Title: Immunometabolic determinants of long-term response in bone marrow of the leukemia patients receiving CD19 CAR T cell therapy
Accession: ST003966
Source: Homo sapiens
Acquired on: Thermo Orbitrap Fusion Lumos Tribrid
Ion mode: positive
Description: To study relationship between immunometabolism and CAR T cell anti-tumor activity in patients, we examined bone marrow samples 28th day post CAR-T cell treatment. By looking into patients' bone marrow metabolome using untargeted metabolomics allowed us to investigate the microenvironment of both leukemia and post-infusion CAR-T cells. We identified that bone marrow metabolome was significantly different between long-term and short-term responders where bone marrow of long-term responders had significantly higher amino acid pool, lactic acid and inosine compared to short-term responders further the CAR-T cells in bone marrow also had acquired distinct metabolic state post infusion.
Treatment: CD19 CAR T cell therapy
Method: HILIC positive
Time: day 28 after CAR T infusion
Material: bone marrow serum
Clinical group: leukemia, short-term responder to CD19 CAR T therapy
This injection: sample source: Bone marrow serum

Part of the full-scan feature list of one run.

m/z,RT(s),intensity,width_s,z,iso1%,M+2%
202.0063,499,2.4e5,8,-,-,-
168.0995,499,2.2e5,4,-,-,-
283.0835,499,1.9e5,2,-,-,-
284.0095,500,2.1e5,8,-,-,-
120.0032,500,1.6e6,6,-,-,-
176.1281,500,2.2e5,3,-,-,-
202.1802,500,1.9e5,55,-,-,-
314.0849,501,1.3e6,4,1,10,-
126.1364,501,1.3e6,9,-,-,-
274.0922,501,1.1e6,4,1,13,-
336.0667,501,6.6e5,4,-,-,-
261.1447,502,9.2e5,3,-,-,-
124.0869,502,6.6e5,8,-,-,-
532.2514,502,4.3e5,30,1,39,-
283.1266,502,3.2e5,3,-,-,-
139.1230,502,3.0e5,48,-,-,-
305.1087,502,1.8e5,3,-,-,-
120.0655,502,7.6e5,4,-,-,-
80.9478,502,1.8e5,13,-,-,-
140.0019,503,1.0e6,11,1,5,-
186.9954,503,9.4e5,8,-,-,-
248.0507,503,5.2e5,3,-,-,-
236.9983,503,2.7e5,15,-,-,-
333.1158,503,2.7e5,4,-,-,-
328.1603,503,2.1e5,3,-,-,-
270.0325,503,1.8e5,3,-,-,-
74.0964,503,1.2e6,11,-,-,-
180.9785,504,2.8e5,8,-,-,-
164.9300,504,1.8e5,11,-,-,-
125.1073,505,9.3e5,18,-,-,-
181.0285,505,6.5e5,27,-,-,-
247.1666,505,5.8e5,83,-,-,-
191.1027,505,2.9e5,3,-,-,-
128.9535,505,2.9e5,6,-,-,-
142.9481,505,1.9e5,13,-,-,-
202.2165,505,1.7e5,89,-,-,-
235.0666,505,1.6e5,3,-,-,-
199.0012,505,5.1e5,17,1,10,-
270.0019,505,4.5e5,3,-,-,-
268.9985,505,4.1e5,8,-,-,-
262.9817,505,2.4e5,7,-,-,-
95.0603,505,2.1e5,12,-,-,-
158.0125,505,1.9e5,14,-,-,-
284.0367,505,1.9e5,2,-,-,-
281.1133,505,1.8e5,4,-,-,-
240.0728,506,8.3e5,3,-,-,-
262.0548,506,6.4e5,3,-,-,-
196.0015,506,2.0e5,2,-,-,-
158.1540,506,1.8e5,26,-,-,-
110.0712,506,5.3e5,3,-,-,-
219.0854,506,4.5e5,3,-,-,-
152.0375,506,2.7e5,3,-,-,-
210.0171,506,2.4e5,2,-,-,-
166.0532,507,9.8e5,4,-,-,-
527.1421,507,7.9e5,2,-,-,-
188.0353,507,7.1e5,2,-,-,-
104.1069,507,4.3e5,2,-,-,-
189.1235,507,1.5e6,2,-,-,-
221.0186,507,8.4e5,2,-,-,-
448.1432,507,8.1e5,2,-,-,-
180.0768,507,6.7e5,3,-,-,-
95.0604,507,5.1e5,2,-,-,-
296.0663,507,4.0e5,2,-,-,-
179.0927,507,3.2e5,3,-,-,-
505.1603,507,2.1e5,7,-,-,-
152.0819,507,2.1e5,3,-,-,-
273.0418,507,1.5e5,9,-,-,-
104.1070,508,1.1e6,2,-,-,-
184.0733,508,4.3e5,2,-,-,-
107.0604,508,2.4e5,4,-,-,-
178.2904,508,2.4e5,4,-,-,-
170.0552,508,2.2e5,6,-,-,-
102.0549,509,1.3e6,4,-,-,-
293.1458,509,9.8e5,3,-,-,-
80.0495,509,8.7e5,4,-,-,-
131.0469,509,7.8e5,3,-,-,-
85.0284,509,4.1e5,3,-,-,-
79.0416,509,3.5e5,4,-,-,-
178.2868,509,3.0e5,5,-,-,-
112.0393,509,2.0e5,3,-,-,-
342.0624,509,1.8e5,3,-,-,-
85.0415,509,1.6e5,3,-,-,-
146.8314,509,1.5e5,4,-,-,-
314.1601,509,3.2e5,2,-,-,-
475.2272,509,3.0e5,4,-,-,-
453.2453,509,2.4e5,4,2,43,-
349.0650,509,1.9e5,4,-,-,-
171.0763,509,1.9e5,5,-,-,-
205.1296,509,1.8e5,3,-,-,-
486.2185,509,1.8e5,4,-,-,-
315.1277,510,1.5e6,6,1,13,-
331.0925,510,7.5e5,7,-,-,-
477.1615,510,2.3e5,5,-,-,-
252.0956,510,1.7e5,5,-,-,-
185.0323,510,4.8e5,7,-,-,-
337.1095,511,1.6e6,7,1,13,-
302.1599,511,1.4e6,3,1,9,-
126.1365,511,1.1e6,5,-,-,-
527.1420,511,8.5e5,5,1,13,-
173.0920,511,6.3e5,3,-,-,-
